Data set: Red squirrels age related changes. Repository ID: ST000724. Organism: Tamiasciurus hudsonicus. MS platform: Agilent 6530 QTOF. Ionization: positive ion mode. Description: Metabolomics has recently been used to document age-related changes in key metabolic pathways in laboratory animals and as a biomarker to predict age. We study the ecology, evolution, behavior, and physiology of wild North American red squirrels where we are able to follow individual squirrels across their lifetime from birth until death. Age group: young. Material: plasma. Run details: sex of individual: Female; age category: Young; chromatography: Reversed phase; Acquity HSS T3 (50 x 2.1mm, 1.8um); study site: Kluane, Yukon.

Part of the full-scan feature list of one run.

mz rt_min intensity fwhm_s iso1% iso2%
213.059 5.77 2.8e3 4 - -
118.087 5.79 3.6e3 388 - -
176.074 5.79 2.8e3 6 - -
183.065 5.88 6.8e3 5 - -
197.079 5.95 2.6e3 4 - -
305.158 6.12 8.8e3 4 17 -
283.176 6.12 3.1e3 5 - -
158.005 6.18 4.5e3 195 - -
126.979 6.19 4.0e3 39 - -
211.096 6.22 3.6e3 5 - -
313.704 6.40 2.8e3 4 40 -
203.139 6.44 5.7e3 5 - -
255.075 6.45 8.6e3 5 16 -
130.066 6.45 3.3e3 5 - -
385.127 6.50 6.9e3 6 - -
327.123 6.50 2.8e3 6 - -
380.172 6.50 5.0e3 5 28 -
160.133 6.50 3.9e3 4 13 -
317.140 6.50 3.4e3 5 - -
345.134 6.50 2.7e3 5 - -
171.099 6.53 2.6e3 8 - -
209.081 6.55 2.7e3 9 - -
251.104 6.60 1.3e4 5 19 8
202.145 6.65 3.7e3 5 - -
369.132 6.74 7.4e3 5 24 -
364.176 6.74 5.8e3 5 26 -
274.176 6.74 3.5e3 5 - -
311.129 6.74 3.0e3 5 - -
285.151 6.74 2.7e3 5 19 -
329.139 6.75 6.1e3 5 18 -
139.112 6.79 1.2e4 5 13 -
273.181 6.92 6.3e3 5 - -
255.128 6.97 6.3e3 5 24 -
196.096 6.98 2.8e3 7 - -
344.228 7.15 2.9e3 5 26 -
349.184 7.15 1.1e4 4 16 -
260.186 7.15 4.0e3 4 22 -
327.202 7.15 3.4e3 5 - -
126.978 7.16 4.1e3 61 - -
297.139 7.18 8.5e3 5 - -
116.030 7.18 3.2e3 117 - -
174.113 7.34 1.0e4 5 15 -
196.095 7.34 1.0e4 5 11 -
156.103 7.34 2.9e3 5 - -
128.107 7.35 4.7e3 6 - -
132.102 7.35 3.4e3 6 14 -
215.125 7.44 6.6e3 6 - -
167.014 7.44 3.6e3 124 - -
181.084 7.47 2.7e3 7 - -
329.139 7.55 1.1e4 5 24 -
182.566 7.55 3.3e3 4 - -
283.133 7.56 1.6e4 5 21 -
311.129 7.56 5.4e3 5 23 -
228.065 7.56 3.6e3 6 - -
206.082 7.56 6.7e3 5 - -
305.139 7.57 2.8e3 6 - -
215.126 7.58 2.7e3 8 - -
167.062 7.66 3.1e3 5 - -
149.037 7.66 3.1e3 4 - -
126.978 7.74 4.4e3 51 - -
377.147 7.75 5.9e3 5 24 -
146.062 7.80 4.2e3 6 - -
210.111 7.87 4.0e3 5 - -
208.098 7.88 6.1e3 5 19 -
230.081 7.88 4.7e3 5 - -
170.117 7.88 3.7e3 5 - -
227.091 7.91 3.4e3 4 - -
492.274 8.00 4.8e3 5 90 -
319.080 8.01 3.7e3 5 - -
308.153 8.02 1.1e4 5 18 9
239.092 8.04 3.3e3 4 - -
393.210 8.06 1.1e4 4 22 -
388.254 8.06 4.4e3 4 19 -
128.107 8.06 3.9e3 8 - -
371.227 8.06 3.6e3 4 - -
167.013 8.08 3.8e3 56 10 -
247.109 8.11 8.5e3 5 18 -
269.092 8.11 5.0e3 6 16 -
142.966 8.16 3.4e3 179 - -
116.029 8.16 3.1e3 74 - -
251.104 8.31 1.6e4 4 16 75
273.085 8.31 9.4e3 5 17 76
379.224 8.31 8.8e3 4 42 -
263.025 8.35 3.1e3 5 23 -
185.115 8.36 4.8e3 6 - -
216.033 8.36 2.7e3 6 23 -
344.207 8.38 4.2e3 5 - -
204.125 8.41 2.8e3 5 - -
126.978 8.44 4.4e3 33 - -
157.086 8.46 9.4e3 5 - -
175.098 8.46 3.1e3 4 - -
175.096 8.46 2.7e3 6 - -
130.065 8.58 4.6e3 5 14 -
177.072 8.60 3.9e3 6 - -
198.054 8.61 5.4e3 6 - -
544.195 8.61 4.5e3 3 32 -
234.580 8.62 2.6e3 9 - -
203.079 8.65 5.0e3 9 34 -
447.075 8.65 3.5e3 9 28 -
412.210 8.65 3.1e3 7 - -
367.135 8.65 3.0e3 7 - -
473.116 8.65 2.9e3 7 - -
299.165 8.66 1.3e4 5 21 -
301.144 8.66 7.8e3 6 25 -
347.150 8.66 7.3e3 5 - -
297.149 8.66 7.2e3 5 21 -
221.132 8.66 5.2e3 5 25 -
720.251 8.66 3.3e3 5 83 -
385.107 8.66 8.7e3 5 - -
386.637 8.66 7.6e3 6 65 -
885.333 8.66 5.9e3 4 117 -
237.128 8.66 5.5e3 5 20 -
747.210 8.66 4.4e3 6 51 -
675.280 8.66 3.6e3 4 51 -
737.255 8.67 4.9e3 6 49 31
255.127 8.67 2.9e3 5 - -
431.104 8.68 5.4e3 10 28 -
483.122 8.68 2.9e3 8 - -
234.079 8.69 8.8e3 9 - -
741.244 8.69 3.2e3 7 81 -
213.566 8.70 3.9e3 9 - -
212.090 8.71 9.2e3 4 - -
427.091 8.71 8.0e3 8 - -
773.231 8.71 4.6e3 8 - -
429.091 8.71 3.4e3 8 - -
228.602 8.71 3.3e3 5 16 -
478.177 8.71 2.8e3 3 - -
456.196 8.72 5.8e3 4 32 -
213.108 8.73 3.1e3 4 - -
269.139 8.73 2.7e3 4 - -
211.096 8.75 4.0e3 6 - -
437.236 8.86 1.1e4 4 22 -
432.280 8.86 4.6e3 4 24 -
415.254 8.86 3.3e3 5 36 -
407.734 8.89 4.3e3 4 37 -
241.105 8.91 3.7e3 15 - -
184.997 8.92 2.7e3 15 - -
324.199 8.96 2.9e3 4 - -
184.995 9.01 2.8e3 21 - -
183.099 9.06 4.9e3 5 - -
143.107 9.06 3.0e3 6 - -
125.096 9.06 2.6e3 6 - -
433.118 9.07 2.7e3 6 32 -
719.304 9.08 1.0e4 4 45 13
241.158 9.08 8.1e3 5 26 -
235.088 9.08 7.2e3 5 29 -
349.165 9.08 4.6e3 4 26 -
205.568 9.08 3.3e3 5 - -
345.170 9.08 2.9e3 5 - -
237.112 9.27 2.7e3 9 17 -
453.210 9.40 2.6e3 5 19 -
212.092 9.44 7.8e3 5 - -
253.118 9.51 3.0e3 4 - -
253.121 9.51 3.0e3 4 - -
481.263 9.58 1.2e4 4 20 6
476.307 9.58 4.5e3 4 24 -
459.280 9.58 3.3e3 3 25 -
237.110 9.61 3.9e3 5 15 -
181.085 9.61 2.7e3 8 - -
184.995 9.65 2.8e3 26 - -
244.191 9.73 4.3e3 5 - -
195.098 9.93 3.8e3 4 - -
219.138 9.95 2.7e3 4 - -
199.123 10.07 2.9e3 3 - -
453.210 10.09 3.3e3 4 29 -
184.994 10.09 3.1e3 20 - -
267.123 10.14 4.2e3 5 - -
199.096 10.16 2.9e3 9 - -
265.144 10.18 3.6e3 5 - -
305.138 10.19 2.7e3 5 - -
503.307 10.22 3.1e3 4 30 -
525.289 10.22 8.8e3 4 26 -
520.332 10.22 3.5e3 5 32 -
163.133 10.24 1.0e4 6 10 -
607.312 10.24 2.6e3 4 86 -
107.070 10.25 3.0e3 6 - -
195.100 10.32 7.4e3 5 - -
250.149 10.34 3.7e3 4 - -
131.107 10.39 3.0e3 5 - -
207.159 10.40 5.4e3 5 - -
279.123 10.51 2.7e3 6 - -
191.061 10.52 3.9e3 4 - -
229.141 10.54 1.6e4 5 10 -
207.159 10.54 4.5e3 5 - -
149.003 10.56 2.8e3 113 - -
212.071 10.60 3.4e3 6 - -
130.065 10.61 4.4e3 6 - -
143.963 10.62 3.6e3 5 - -
184.994 10.67 3.4e3 19 - -
569.315 10.80 5.6e3 4 32 -
564.361 10.80 3.0e3 4 31 -
233.080 10.82 6.2e3 5 12 -
179.105 10.82 7.8e3 5 - -
83.050 10.82 3.2e3 5 - -
285.096 10.83 1.3e4 5 15 -
171.149 10.83 3.6e3 5 18 -
263.116 10.84 2.7e3 5 - -
337.128 10.86 6.7e3 5 18 -
315.145 10.87 6.1e3 5 - -
247.097 10.88 3.9e3 4 13 -
505.114 10.94 3.8e3 5 24 17
206.139 10.95 4.8e3 5 18 -
134.547 10.96 4.8e3 6 - -
284.059 10.96 3.3e3 5 - -
126.088 10.96 2.6e3 27 - -
185.117 10.97 1.1e4 6 13 -
189.112 10.97 8.0e3 5 - -
125.096 10.97 6.0e3 5 - -
227.062 10.97 4.2e3 6 - -
489.119 11.06 4.0e3 5 27 -
561.793 11.06 2.6e3 5 58 -
184.992 11.08 3.5e3 22 - -
251.126 11.14 9.2e3 6 18 -
201.112 11.14 8.9e3 8 11 -
218.139 11.15 4.4e3 8 - -
224.104 11.16 3.3e3 6 - -
427.100 11.22 2.7e3 6 20 -
229.089 11.23 2.8e3 6 - -
209.095 11.25 1.5e4 6 - -
151.051 11.25 5.8e3 5 - -
237.110 11.25 3.0e3 6 - -
227.126 11.26 1.0e4 9 18 -
184.993 11.27 3.6e3 13 - -
195.099 11.28 7.8e3 8 11 -
155.107 11.28 4.5e3 8 17 -
287.127 11.28 3.1e3 6 17 -
287.125 11.30 3.4e3 4 - -
163.040 11.32 8.5e3 5 15 -
613.341 11.32 3.3e3 4 36 12
301.106 11.47 3.1e3 6 - -
279.124 11.49 4.8e3 6 - -
229.141 11.51 7.3e3 5 14 -
207.159 11.51 2.9e3 5 - -
417.241 11.56 2.6e3 7 - -
197.115 11.57 4.9e3 6 - -
157.122 11.57 3.5e3 5 - -
184.993 11.58 3.9e3 24 - -
139.111 11.58 3.5e3 5 - -
143.960 11.78 4.2e3 173 - -
340.180 11.80 3.4e3 4 24 -
227.112 11.82 3.5e3 4 - -
443.132 11.83 3.0e3 5 - -
212.070 11.86 2.8e3 4 - -
191.084 11.87 1.0e4 5 12 -
213.066 11.87 5.9e3 4 - -
190.086 11.87 4.2e3 6 - -
923.013 12.00 2.8e3 1273 - -
361.140 12.05 5.5e3 5 21 -
209.115 12.13 1.4e4 21 - -
362.191 12.24 2.8e3 5 31 -
151.076 12.27 8.7e3 11 - -
167.070 12.28 2.6e3 10 - -
149.003 12.32 3.1e3 188 - -
249.118 12.33 3.4e3 4 - -
223.096 12.33 9.2e3 5 - -
183.101 12.33 3.7e3 6 12 -
142.966 12.34 4.6e3 254 - -
227.111 12.38 4.4e3 5 24 -
126.087 12.43 2.7e3 11 - -
194.118 12.43 2.6e3 131 - -
319.117 12.45 5.1e3 5 - -
195.101 12.46 8.5e3 6 12 -
155.107 12.47 6.1e3 5 - -
437.183 12.47 4.6e3 6 27 -
188.165 12.47 2.8e3 5 19 -
184.991 12.59 4.7e3 80 - -
107.029 12.69 3.3e3 552 - -
97.969 12.83 5.5e3 248 - -
184.993 12.83 4.2e3 5 - -
299.111 12.84 9.9e3 5 - -
175.112 12.87 6.2e3 5 16 -
143.960 12.93 5.0e3 65 - -
171.138 12.96 4.7e3 6 14 -
118.552 12.96 3.0e3 5 - -
116.029 12.98 2.7e3 265 - -
157.122 12.98 4.9e3 8 16 -
197.116 13.02 3.6e3 8 - -
139.111 13.02 3.2e3 6 - -
166.086 13.08 9.7e3 5 - -
211.131 13.09 3.9e3 13 - -
314.233 13.19 7.5e3 5 - -
225.112 13.19 6.7e3 6 - -
185.118 13.19 3.6e3 6 - -
409.184 13.19 2.9e3 5 23 -
166.087 13.33 1.2e4 5 - -
181.122 13.35 4.2e3 6 16 -
203.104 13.36 4.0e3 6 20 -
399.166 13.41 2.7e3 5 22 -
422.129 13.47 3.6e3 5 67 -
142.966 13.52 4.7e3 51 - -
209.116 13.57 2.7e3 15 - -
361.202 13.60 7.2e3 5 22 6
184.991 13.60 5.0e3 42 - -
143.960 13.61 5.4e3 48 - -
286.114 13.63 3.6e3 6 - -
195.101 13.69 8.3e3 5 - -
236.071 13.70 1.2e4 4 - -
214.089 13.70 9.0e3 5 - -
626.335 13.71 5.3e3 5 70 -
136.043 13.72 7.9e3 7 - -
422.129 13.73 6.3e3 5 57 -
139.019 13.73 6.0e3 6 - -
354.056 13.73 4.0e3 5 - -
262.071 13.73 3.0e3 6 - -
380.117 13.74 1.8e4 4 22 5
190.563 13.74 1.1e4 5 24 -
357.129 13.74 8.0e3 4 24 -
189.022 13.74 7.7e3 6 15 -
396.090 13.74 7.3e3 5 32 -
276.055 13.74 6.7e3 6 - -
489.159 13.74 6.3e3 4 25 -
245.084 13.74 5.1e3 4 34 -
395.083 13.74 4.6e3 5 - -
386.084 13.74 3.8e3 5 - -
165.092 13.74 3.5e3 6 - -
271.080 13.74 3.5e3 5 18 -
248.050 13.74 3.5e3 5 - -
504.123 13.74 3.2e3 4 30 -
225.073 13.74 2.6e3 6 - -
277.041 13.75 1.4e4 7 19 -
97.990 13.75 1.0e4 7 - -
235.029 13.75 9.7e3 6 - -
287.049 13.75 7.1e3 6 22 69
253.067 13.75 5.1e3 7 18 -
355.063 13.75 4.6e3 5 - -
227.067 13.75 3.2e3 7 - -
195.040 13.75 2.8e3 7 21 -
209.116 13.77 4.7e3 10 - -
180.102 13.78 4.1e3 5 - -
142.965 13.83 4.2e3 5 - -
261.113 13.85 3.9e3 5 - -
241.141 13.88 3.3e3 23 - -
209.118 13.91 3.0e3 11 - -
225.111 13.93 8.6e3 5 15 -
158.008 13.94 3.5e3 287 - -
143.962 13.95 5.2e3 6 - -
212.135 14.05 4.4e3 18 - -
265.144 14.08 2.8e3 17 - -
139.112 14.09 5.1e3 18 18 -
217.159 14.16 3.3e3 5 - -
235.169 14.17 4.2e3 5 23 -
429.213 14.17 3.6e3 6 29 -
451.195 14.18 8.4e3 5 26 9
422.129 14.27 4.4e3 7 53 -
235.074 14.33 1.5e4 5 16 -
241.142 14.33 5.2e3 7 - -
209.118 14.33 3.3e3 9 - -
237.113 14.36 3.3e3 5 - -
172.977 14.37 1.3e4 617 - -
277.109 14.38 3.8e3 4 - -
305.139 14.39 2.9e3 5 - -
451.195 14.43 3.7e3 5 27 14
429.213 14.43 3.0e3 5 30 -
163.112 14.47 1.2e4 6 13 -
422.130 14.52 2.7e3 4 56 -
227.110 14.55 3.2e3 6 - -
251.128 14.55 3.0e3 5 - -
233.118 14.58 5.0e3 5 17 -
255.101 14.59 3.2e3 5 - -
213.146 14.59 4.7e3 6 - -
265.111 14.64 7.1e3 5 - -
126.977 14.65 8.3e3 89 17 -
268.188 14.66 4.2e3 7 - -
214.180 14.67 5.0e3 6 - -
237.181 14.68 5.3e3 6 - -
422.129 14.68 3.0e3 4 53 -
453.210 14.69 4.2e3 6 27 -
263.126 14.70 1.2e4 5 14 -
241.144 14.70 6.6e3 5 15 -
143.960 14.70 5.7e3 45 - -
223.133 14.71 6.1e3 5 - -
261.112 14.73 1.2e4 6 16 -
143.963 14.79 5.9e3 14 - -
265.106 14.82 9.0e3 5 19 -
59.050 14.82 3.2e3 7 - -
113.060 14.82 2.7e3 6 13 -
245.081 14.83 5.4e3 4 - -
149.016 14.83 4.0e3 4 - -
191.164 14.84 4.7e3 7 - -
570.341 14.84 4.3e3 8 31 -
238.178 14.86 4.1e3 4 - -
216.196 14.86 3.8e3 4 19 -
229.123 14.89 1.2e4 5 19 -
402.286 14.89 4.3e3 5 22 11
407.172 14.89 4.7e3 6 29 13
570.341 15.08 3.5e3 9 - -
239.127 15.10 9.0e3 5 13 -
199.134 15.10 4.0e3 6 19 -
233.151 15.14 4.1e3 5 - -
177.055 15.16 6.4e3 5 17 -
149.007 15.16 2.9e3 11 - -
245.079 15.17 1.7e4 5 12 -
223.103 15.17 3.8e3 4 - -
143.991 15.21 2.7e3 3 - -
347.187 15.22 4.6e3 5 27 14
213.147 15.23 3.9e3 13 17 -
253.143 15.24 5.8e3 6 15 -
255.150 15.32 2.9e3 3 - -
293.174 15.32 2.8e3 7 - -
362.254 15.34 5.7e3 6 - -
